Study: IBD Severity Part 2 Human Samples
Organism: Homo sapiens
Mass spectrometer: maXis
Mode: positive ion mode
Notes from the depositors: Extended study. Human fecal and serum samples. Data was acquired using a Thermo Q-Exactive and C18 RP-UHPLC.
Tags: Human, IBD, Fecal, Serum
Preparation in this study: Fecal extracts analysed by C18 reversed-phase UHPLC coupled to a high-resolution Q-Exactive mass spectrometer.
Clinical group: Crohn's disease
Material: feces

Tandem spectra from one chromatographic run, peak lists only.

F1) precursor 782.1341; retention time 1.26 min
m/z:
144.0799; 145.0820; 161.1061; 162.1102; 622.0258
height:
100; 12; 36; 3; 21

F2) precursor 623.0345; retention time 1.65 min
m/z:
331.9566; 351.9550; 353.9575; 393.9691; 413.9789; 415.9717; 455.9873; 457.9819; 475.9926; 477.9885; 540.0060; 541.0106; 558.0165; 623.0321
height:
6; 4; 4; 19; 8; 12; 14; 5; 19; 32; 76; 9; 25; 100

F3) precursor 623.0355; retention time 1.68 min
m/z:
331.9529; 351.9585; 393.9704; 413.9761; 415.9730; 455.9869; 457.9805; 475.9919; 477.9892; 540.0057; 541.0087; 558.0178; 623.0315
height:
6; 5; 12; 11; 8; 14; 5; 17; 31; 77; 11; 23; 100

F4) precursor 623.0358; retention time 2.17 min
m/z:
289.9431; 331.9559; 351.9565; 393.9705; 413.9758; 415.9679; 455.9873; 475.9934; 477.9883; 478.9878; 540.0049; 541.0067; 558.0137; 559.0199; 623.0319
height:
7; 7; 7; 16; 11; 9; 17; 15; 34; 4; 80; 10; 24; 4; 100

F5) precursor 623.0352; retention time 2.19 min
m/z:
289.9396; 331.9553; 333.9487; 353.9550; 373.9622; 393.9715; 413.9755; 415.9712; 455.9873; 457.9832; 475.9942; 477.9885; 478.9829; 540.0062; 541.0074; 558.0186; 623.0330
height:
4; 6; 4; 5; 4; 14; 12; 13; 16; 7; 20; 33; 5; 77; 9; 26; 100

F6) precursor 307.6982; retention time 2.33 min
m/z:
101.0766; 104.1050; 109.0765; 110.0685; 129.0234; 129.0999; 138.0304; 151.0391; 152.0719; 154.0592; 168.0470; 169.0491; 173.0514; 181.0475; 181.0798; 182.0558; 186.0701; 187.1443; 192.0461; 225.0752; 226.0757; 227.0677; 228.1236; 230.0820; 231.0649; 242.0567; 248.0828; 260.0720; 268.0794; 272.1050; 275.0904; 276.0951; 279.0790; 280.1221; 299.0928; 305.1482
height:
4; 9; 4; 3; 31; 5; 3; 13; 6; 4; 4; 4; 24; 38; 6; 8; 4; 7; 5; 79; 16; 3; 4; 4; 15; 5; 4; 8; 4; 4; 100; 18; 3; 14; 3; 4

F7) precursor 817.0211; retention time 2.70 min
m/z:
217.1156; 221.0160; 238.9809; 272.1615; 279.1405; 357.0732; 415.2208; 416.2352; 419.0022; 420.0107; 420.9996; 422.0046; 422.9996; 424.0078; 425.0000; 467.2124; 571.3248; 581.3037; 599.3122; 814.3076; 815.4169
height:
5; 9; 7; 3; 3; 4; 7; 3; 100; 13; 78; 17; 16; 4; 4; 3; 2; 3; 3; 2; 6

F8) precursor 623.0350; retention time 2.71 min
m/z:
289.9439; 331.9524; 393.9700; 413.9765; 415.9730; 455.9838; 457.9840; 475.9960; 477.9881; 540.0059; 541.0093; 558.0157; 623.0319
height:
4; 8; 13; 6; 8; 10; 6; 17; 31; 86; 9; 25; 100

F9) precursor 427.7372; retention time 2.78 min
m/z:
70.0636; 86.0945; 102.0552; 127.0858; 129.1014; 147.1121; 155.0800; 170.1154; 171.1053; 189.1227; 197.1279; 201.1216; 213.1223; 215.1373; 216.1382; 224.1098; 225.1219; 226.1539; 227.1355; 229.1563; 230.0722; 243.1296; 244.1312; 244.1648; 245.1665; 253.1395; 254.1497; 266.1160; 306.6668; 323.1707; 341.1807; 359.1839; 369.1763; 370.1816; 371.1956; 416.2488
height:
12; 14; 10; 9; 12; 11; 24; 6; 5; 5; 11; 6; 10; 67; 8; 5; 5; 31; 5; 26; 5; 7; 8; 100; 11; 6; 11; 8; 12; 6; 6; 5; 85; 26; 5; 9

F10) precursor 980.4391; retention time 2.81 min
m/z:
185.0839; 270.1250; 291.1304; 420.1677; 456.2261; 490.1965; 507.2074; 508.2122; 543.2618; 561.2585; 672.2978; 673.3062; 690.3131; 691.3101; 693.2791; 716.1123; 741.3126; 759.3293; 777.3448; 794.3313; 795.3209; 834.3460; 962.4255; 980.4326
height:
8; 5; 9; 10; 13; 10; 19; 6; 8; 7; 14; 8; 5; 7; 17; 5; 5; 5; 12; 12; 5; 10; 9; 100

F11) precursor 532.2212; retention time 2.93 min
m/z:
70.0632; 72.0819; 86.0938; 89.0225; 110.0683; 116.0682; 120.0803; 124.0735; 130.0553; 130.0836; 136.0737; 180.0967; 203.1225; 205.0161; 211.1073; 215.1351; 223.0296; 229.1571; 231.0658; 237.0808; 241.0382; 265.0907; 266.0854; 275.0484; 275.0930; 276.0970; 297.1142; 325.1088; 342.1082; 417.1831; 458.1162; 473.1426; 474.1049; 474.1501; 475.1469; 532.2202
height:
4; 4; 3; 2; 2; 2; 3; 2; 3; 2; 4; 2; 3; 11; 2; 4; 6; 2; 7; 3; 7; 4; 4; 4; 14; 3; 4; 6; 11; 2; 2; 100; 3; 25; 8; 5

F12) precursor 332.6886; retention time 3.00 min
m/z:
84.0802; 86.0948; 120.0819; 126.0877; 128.1063; 129.1004; 132.0963; 141.0650; 155.1102; 159.0809; 166.0847; 173.1270; 174.1299; 175.0882; 185.0648; 187.0661; 200.1381; 201.1228; 221.0908; 228.1332; 268.0792; 284.1923
height:
4; 36; 6; 2; 2; 16; 3; 3; 2; 2; 3; 100; 5; 4; 3; 3; 2; 7; 5; 3; 2; 2

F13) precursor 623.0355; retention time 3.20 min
m/z:
331.9558; 351.9597; 352.9442; 353.9551; 393.9711; 395.9677; 413.9788; 415.9732; 455.9886; 457.9859; 475.9946; 477.9892; 540.0060; 541.0099; 558.0151; 559.0104; 623.0314
height:
6; 6; 4; 6; 12; 5; 11; 10; 13; 4; 18; 37; 86; 11; 26; 4; 100

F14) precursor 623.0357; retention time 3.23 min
m/z:
289.9434; 291.9373; 329.9540; 331.9514; 333.9489; 349.9610; 351.9593; 353.9576; 371.9662; 393.9696; 413.9769; 415.9727; 455.9888; 457.9791; 475.9923; 477.9884; 485.0576; 540.0058; 541.0083; 558.0170; 623.0325
height:
8; 4; 4; 13; 4; 4; 7; 5; 4; 21; 12; 15; 13; 5; 22; 37; 8; 98; 11; 35; 100

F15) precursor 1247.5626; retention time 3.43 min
m/z:
710.3790; 986.4281; 987.4404; 1247.5613
height:
5; 9; 6; 100

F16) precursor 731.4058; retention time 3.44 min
m/z:
72.0785; 120.0811; 128.0680; 176.1070; 180.1008; 221.1168; 227.1721; 230.0755; 339.2022; 342.1371; 343.1700; 343.1974; 359.1305; 389.1104; 433.1577; 480.2384; 502.2528; 731.4045
height:
2; 3; 3; 2; 3; 3; 2; 2; 2; 3; 3; 3; 3; 2; 2; 2; 2; 100

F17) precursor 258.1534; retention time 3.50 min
m/z:
96.0538; 109.0613; 109.0991; 109.9897; 110.0998; 134.0837; 138.0903; 141.0862; 149.0948; 162.0991; 164.0928; 192.1036; 207.0424
height:
8; 5; 5; 5; 4; 16; 7; 5; 7; 5; 100; 5; 5

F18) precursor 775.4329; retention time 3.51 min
m/z:
341.1700; 357.2188; 393.1534; 430.2281; 527.2325; 622.0455; 773.4125; 775.4311
height:
5; 4; 5; 5; 6; 7; 5; 100

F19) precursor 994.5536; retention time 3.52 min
m/z:
324.2263; 508.2422; 671.3227; 672.3283; 679.2484; 734.4003; 768.3791; 769.3835; 770.3937; 994.5470
height:
2; 3; 3; 3; 2; 3; 100; 45; 8; 44

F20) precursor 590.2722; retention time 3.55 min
m/z:
70.0641; 74.0599; 86.0955; 120.0772; 130.0634; 159.0952; 180.1092; 197.1321; 227.1779; 229.1177; 229.1609; 233.1624; 248.1172; 249.1537; 263.1392; 264.1394; 298.1491; 303.1713; 315.1657; 323.0813; 327.1646; 338.1925; 353.1814; 372.1506; 385.0622; 386.2064; 395.1766; 462.1995; 501.2326; 502.2479; 508.5910; 540.2341; 551.3075; 552.3459; 587.3190; 590.2646
height:
5; 4; 6; 7; 5; 3; 3; 4; 3; 4; 6; 6; 3; 3; 100; 11; 4; 5; 3; 4; 3; 3; 3; 5; 3; 3; 3; 3; 3; 3; 4; 4; 3; 3; 3; 9

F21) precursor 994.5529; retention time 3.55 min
m/z:
342.2320; 455.1335; 588.2988; 599.4784; 633.3681; 650.2432; 671.3296; 768.3161; 768.3759; 769.3802; 770.3889; 980.3251; 991.4750; 992.4698; 994.5478
height:
5; 5; 5; 5; 5; 6; 6; 8; 100; 32; 8; 5; 15; 13; 61

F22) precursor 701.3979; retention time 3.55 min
m/z:
86.0934; 120.0795; 130.0867; 132.1013; 133.0867; 165.0542; 176.0865; 202.1116; 217.0973; 224.1021; 229.1569; 234.1248; 253.1063; 260.0866; 262.1176; 278.1523; 288.2077; 342.1924; 420.1850; 427.2558; 429.2386; 456.1885; 458.1713; 469.6777; 485.1370; 504.2270; 524.2239; 580.1904; 626.2892; 701.3939
height:
2; 4; 2; 3; 2; 6; 2; 2; 2; 2; 3; 6; 2; 3; 3; 2; 2; 2; 2; 2; 2; 2; 2; 2; 2; 2; 2; 2; 3; 100

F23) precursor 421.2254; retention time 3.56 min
m/z:
86.0961; 120.0776; 124.0739; 130.0595; 136.0742; 138.0889; 143.1179; 145.0508; 159.0883; 179.1002; 180.1007; 181.1033; 202.0862; 208.0965; 233.1250; 244.1701; 259.1335; 285.0900; 303.1685; 367.1480; 369.2391; 380.1706; 418.2136; 418.7184; 419.2111; 421.2238
height:
6; 13; 17; 4; 6; 6; 7; 6; 7; 5; 100; 10; 6; 13; 6; 6; 6; 6; 63; 6; 4; 5; 8; 10; 8; 49

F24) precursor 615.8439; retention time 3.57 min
m/z:
131.0790; 157.0960; 159.0748; 185.0910; 200.1075; 229.1547; 230.1540; 245.0715; 246.1059; 247.1165; 286.1377; 303.1783; 373.1719; 376.2205; 377.2260; 414.7383; 427.7397; 462.7561; 471.2523; 472.2949; 493.2896; 493.7880; 494.2933; 513.2244; 527.7931; 528.3127; 531.2516; 536.8034; 537.3040; 550.2894; 559.3235; 595.2593; 606.8420; 607.3419; 610.3513; 613.3527
height:
9; 3; 8; 4; 3; 100; 10; 3; 18; 4; 4; 3; 5; 14; 5; 4; 4; 4; 4; 3; 39; 12; 9; 4; 8; 5; 4; 13; 8; 4; 4; 3; 7; 4; 3; 5

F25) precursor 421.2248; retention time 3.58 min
m/z:
116.0672; 124.0746; 156.0734; 166.0852; 170.0568; 180.1011; 181.1050; 183.1469; 190.0231; 202.0854; 208.0978; 209.1072; 217.0832; 219.1112; 226.1466; 261.0734; 261.1415; 263.1462; 269.1217; 280.1212; 293.1459; 295.1241; 303.1370; 303.1696; 304.1700; 329.1530; 338.2806; 342.1332; 385.2445; 418.7182; 419.2037; 421.2206
height:
3; 11; 4; 3; 3; 100; 5; 4; 3; 7; 5; 3; 5; 5; 3; 3; 3; 3; 4; 4; 3; 5; 3; 37; 3; 4; 3; 4; 3; 4; 4; 11

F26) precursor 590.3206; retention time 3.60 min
m/z:
86.0953; 215.1359; 229.1283; 229.1559; 247.1128; 261.1568; 263.1384; 292.0974; 336.1823; 342.1990; 345.2113; 379.1633; 441.2378; 446.2261; 462.1357; 468.2361; 477.2190; 490.2094; 492.2466; 587.2582; 590.3202
height:
42; 41; 32; 100; 41; 30; 63; 47; 34; 48; 34; 33; 41; 53; 38; 33; 32; 36; 47; 47; 59

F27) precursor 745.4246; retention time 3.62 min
m/z:
86.0977; 89.0571; 120.0801; 129.0616; 133.0833; 204.0867; 219.0959; 233.1674; 274.0893; 405.2055; 446.1381; 524.2750; 540.7115; 622.0226; 644.0065; 662.3146; 712.3011; 734.3869; 742.3017; 743.3796; 745.4194
height:
7; 6; 12; 4; 4; 5; 4; 6; 4; 6; 4; 4; 4; 4; 5; 4; 4; 4; 4; 5; 100

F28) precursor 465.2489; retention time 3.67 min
m/z:
84.0800; 86.0968; 95.0597; 104.0522; 120.0784; 133.0861; 168.1106; 180.1007; 199.1449; 225.0980; 233.1620; 257.1279; 266.9858; 361.1390; 390.1118; 392.0964; 418.2033; 432.2308; 445.2414; 449.2612; 462.2229; 462.7385; 463.2299; 463.2654; 465.2454
height:
3; 3; 4; 3; 4; 5; 3; 3; 3; 3; 2; 3; 3; 3; 3; 3; 3; 3; 4; 2; 7; 3; 4; 3; 100

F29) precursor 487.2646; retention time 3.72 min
m/z:
86.0950; 110.0706; 136.0770; 197.1265; 201.1224; 215.1416; 217.1062; 225.1192; 229.1524; 233.1562; 239.1812; 243.1342; 284.1776; 287.2006; 303.1542; 313.1407; 321.1498; 329.2116; 337.1570; 364.1482; 374.1724; 405.2074; 413.3038; 425.2567; 426.1697; 438.2862; 439.2919; 470.3249; 471.2207; 484.2524; 484.3000; 484.7512; 485.2112; 485.2537; 485.3043; 487.2604
height:
6; 5; 6; 4; 8; 4; 4; 6; 10; 6; 5; 5; 5; 5; 6; 5; 5; 4; 4; 4; 4; 6; 5; 4; 4; 5; 6; 4; 4; 14; 58; 5; 5; 7; 53; 100

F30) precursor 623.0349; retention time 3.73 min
m/z:
331.9557; 351.9591; 393.9711; 413.9774; 415.9705; 455.9875; 457.9821; 475.9929; 477.9880; 478.9934; 540.0053; 541.0084; 558.0143; 559.0164; 623.0317
height:
4; 4; 15; 9; 10; 13; 5; 13; 28; 4; 81; 9; 21; 3; 100

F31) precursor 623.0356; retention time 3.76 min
m/z:
291.9364; 331.9518; 351.9590; 393.9709; 413.9756; 415.9741; 455.9873; 457.9843; 475.9935; 477.9911; 540.0067; 541.0091; 558.0146; 559.0182; 623.0318
height:
4; 7; 8; 10; 9; 11; 14; 4; 20; 29; 78; 12; 28; 5; 100

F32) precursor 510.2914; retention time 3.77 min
m/z:
84.0776; 86.0963; 103.0524; 120.0795; 124.0736; 129.1048; 137.0605; 180.0998; 181.1041; 191.1039; 217.1223; 229.1549; 263.1395; 268.0854; 285.1597; 301.1484; 327.1566; 343.1725; 361.1613; 366.1626; 414.2246; 431.2366; 453.7749; 492.2691; 508.2474
height:
55; 56; 58; 58; 62; 62; 46; 84; 55; 50; 45; 55; 46; 74; 47; 48; 46; 59; 53; 46; 46; 47; 47; 51; 100

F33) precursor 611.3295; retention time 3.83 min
m/z:
133.0858; 185.1735; 191.1177; 200.9453; 201.1240; 234.1677; 243.0974; 303.1703; 304.1334; 320.2662; 386.2244; 446.1215; 470.6658; 483.2262; 487.9128; 495.7584; 521.9211; 525.2884; 529.2812; 563.1815; 587.2338; 591.2656; 604.2570; 608.3145; 608.8145; 609.2449; 609.3082; 609.8255; 611.3218
height:
11; 6; 5; 6; 6; 5; 5; 6; 5; 6; 7; 5; 5; 6; 5; 5; 6; 5; 5; 5; 6; 6; 5; 40; 12; 9; 18; 10; 100

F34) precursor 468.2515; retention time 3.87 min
m/z:
110.0695; 156.0751; 211.1232; 271.1442; 283.1411; 285.1594; 286.1644; 343.1643; 344.1725; 345.1757; 346.1794; 468.2474
height:
2; 3; 3; 3; 3; 28; 4; 14; 100; 19; 3; 4

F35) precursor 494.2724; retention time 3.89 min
m/z:
87.0415; 89.0600; 133.0841; 142.9375; 144.0764; 164.1040; 166.0888; 177.1107; 188.1038; 208.1143; 279.1560; 303.1702; 332.2292; 371.0886; 372.1949; 373.1808; 389.1464; 421.9556; 475.2518; 491.2061; 491.2624; 491.7589; 492.2098; 492.2560; 494.2686
height:
2; 3; 6; 2; 6; 2; 7; 5; 3; 2; 2; 3; 2; 2; 2; 2; 2; 2; 2; 2; 3; 3; 2; 3; 100

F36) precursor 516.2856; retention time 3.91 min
m/z:
75.0540; 116.0729; 120.0775; 128.0750; 159.0906; 166.0877; 180.1032; 185.1281; 229.1538; 229.8880; 231.0939; 232.1297; 242.9990; 254.1431; 263.1391; 278.1432; 280.0924; 282.1703; 284.2036; 303.1664; 333.0651; 347.1068; 358.1519; 359.1654; 365.0517; 379.1752; 389.0839; 397.3232; 400.1735; 405.2536; 410.6542; 495.3008; 496.2972; 513.2695; 516.2803
height:
5; 6; 7; 5; 5; 9; 9; 5; 27; 5; 5; 5; 5; 8; 14; 5; 9; 5; 6; 5; 10; 5; 7; 5; 5; 5; 5; 6; 6; 5; 7; 8; 9; 10; 100

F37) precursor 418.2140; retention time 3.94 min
m/z:
107.0722; 120.0798; 130.0635; 220.0957; 234.1129; 235.1223; 236.1267; 249.1393; 250.1430; 279.1159; 293.1285; 294.1358; 295.1397; 296.1408
height:
2; 8; 2; 2; 2; 12; 4; 11; 2; 3; 4; 100; 25; 2

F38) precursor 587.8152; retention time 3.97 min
m/z:
70.0658; 84.0794; 120.0801; 181.1010; 201.1246; 202.1257; 204.0928; 215.1392; 216.1403; 230.1242; 245.1219; 247.0489; 303.1678; 304.1721; 324.1068; 328.6799; 342.1801; 346.1843; 347.1818; 357.2227; 359.2306; 377.1503; 472.2460; 489.2490; 489.3700; 532.3198; 570.3061; 585.2997; 586.2493; 586.2950
height:
4; 3; 3; 3; 6; 4; 3; 100; 7; 4; 7; 3; 7; 3; 4; 3; 12; 3; 5; 3; 4; 3; 4; 4; 4; 4; 5; 8; 4; 3

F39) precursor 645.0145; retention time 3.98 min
m/z:
86.0945; 149.0983; 183.1442; 215.1365; 229.1522; 279.1295; 290.1209; 301.1549; 304.1678; 471.2574; 484.1311; 515.9986; 527.1246; 594.2314; 604.2261; 625.1547; 641.5015; 643.3361; 645.0161
height:
33; 33; 33; 85; 26; 25; 29; 30; 27; 29; 28; 26; 37; 26; 26; 32; 30; 25; 100

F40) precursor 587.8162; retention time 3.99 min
m/z:
70.0630; 74.0078; 84.0801; 89.0575; 105.0547; 136.0718; 169.1311; 180.1030; 201.1217; 215.1003; 215.1372; 216.1409; 229.1198; 229.1509; 237.1145; 244.1269; 245.1063; 258.1684; 277.1557; 297.1152; 301.1537; 324.1468; 342.1743; 358.2218; 421.2036; 442.1447; 461.9851; 466.1647; 504.2309; 508.2549; 508.7341; 527.2219; 533.1733; 568.2865; 585.3791
height:
9; 5; 12; 5; 7; 8; 6; 13; 12; 5; 100; 14; 9; 8; 6; 9; 7; 5; 5; 7; 6; 7; 5; 12; 6; 6; 6; 5; 5; 5; 5; 6; 7; 5; 5
